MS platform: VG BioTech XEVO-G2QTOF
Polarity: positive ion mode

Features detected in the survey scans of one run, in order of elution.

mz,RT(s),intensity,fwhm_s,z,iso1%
613.161,58,4.0e2,1,-,-
276.115,58,2.9e2,1,-,-
265.111,58,7.5e2,2,-,-
650.214,58,5.2e2,1,-,-
306.001,58,4.2e2,1,-,-
525.181,58,3.9e2,1,-,-
494.010,58,3.0e2,1,-,-
348.072,58,4.8e2,1,-,-
426.157,58,3.4e2,1,-,-
405.008,58,5.9e2,2,-,-
384.084,58,4.1e2,1,-,-
664.117,58,3.5e2,3,-,-
307.082,58,6.1e2,2,-,-
294.001,58,3.9e2,1,-,-
324.011,58,3.1e2,2,-,-
174.076,58,6.6e2,2,-,-
129.021,58,4.6e2,1,-,-
723.187,58,2.9e2,2,-,-
70.066,59,6.0e2,0,-,-
233.983,59,3.0e2,0,-,-
277.933,59,4.0e2,1,-,-
367.999,59,3.0e2,1,-,-
193.067,59,8.1e2,1,-,-
396.046,59,4.9e2,1,-,-
229.123,59,3.2e2,2,-,-
307.092,59,3.8e2,1,-,-
495.036,59,3.5e2,1,-,-
180.056,59,3.4e2,1,-,-
219.965,59,2.9e2,1,-,-
321.957,59,4.0e2,2,-,-
138.053,59,3.2e2,1,-,-
348.064,59,5.0e2,1,-,-
368.007,59,4.4e2,1,-,-
104.104,59,2.9e2,1,-,-
277.936,59,5.0e2,1,-,-
219.968,59,3.1e2,1,-,-
100.040,60,3.7e2,1,-,-
405.012,60,7.2e2,1,-,-
72.080,60,6.3e2,1,-,-
230.992,60,3.2e2,1,-,-
180.053,60,3.0e2,1,-,-
319.215,60,5.9e2,1,-,-
495.005,60,3.8e2,1,-,-
205.951,60,6.8e2,2,-,-
129.017,60,3.7e2,1,-,-
363.162,60,3.1e2,2,-,-
202.949,60,3.0e2,1,-,-
172.057,60,2.9e2,1,-,-
263.014,60,5.3e2,1,-,-
303.070,60,3.2e2,1,-,-
277.939,60,4.3e2,0,-,-
495.012,61,4.7e2,1,-,-
307.077,61,3.6e2,1,-,-
382.204,61,3.6e2,1,-,-
262.101,61,3.4e2,1,-,-
229.975,61,3.0e2,3,-,-
262.089,61,7.6e2,1,-,-
346.057,61,3.4e2,1,-,-
277.933,61,4.1e2,1,-,-
283.198,61,3.8e2,1,-,-
286.919,61,3.5e2,1,-,-
307.083,61,3.6e2,2,-,-
275.994,61,6.7e2,1,-,-
262.094,62,4.9e2,1,-,-
396.041,62,3.7e2,2,-,-
85.027,62,3.6e2,1,-,-
116.071,62,3.7e2,1,-,-
261.032,62,3.5e2,1,-,-
95.016,62,4.9e2,1,-,-
228.114,62,3.6e2,1,-,-
322.968,62,5.6e2,2,-,-
275.992,62,5.2e2,1,-,-
263.019,62,4.8e2,1,-,-
97.030,62,3.1e2,1,-,-
233.062,63,4.6e2,4,-,-
147.074,63,3.4e2,2,-,-
157.013,63,3.2e2,4,-,-
216.969,63,3.1e2,1,-,-
309.101,63,6.7e2,3,-,-
144.130,63,3.0e2,2,-,-
262.092,63,4.5e2,0,-,-
85.029,63,3.8e2,3,-,-
264.105,63,4.5e2,2,-,-
147.078,63,3.6e2,3,-,-
309.086,63,5.2e2,2,-,-
113.963,63,4.7e2,4,-,-
128.948,63,3.6e2,2,-,-
246.100,63,3.4e2,2,-,-
381.193,63,3.4e2,2,-,-
148.059,65,6.5e2,3,-,-
322.973,65,6.0e2,2,-,-
321.955,65,3.3e2,2,-,-
241.927,65,3.2e2,2,-,-
202.953,65,4.8e2,1,-,-
286.926,65,3.7e2,2,-,-
202.950,65,5.2e2,3,-,-
128.952,65,3.7e2,2,-,-
231.968,66,4.2e2,1,-,-
89.022,66,3.9e2,5,-,-
244.078,66,3.0e2,1,-,-
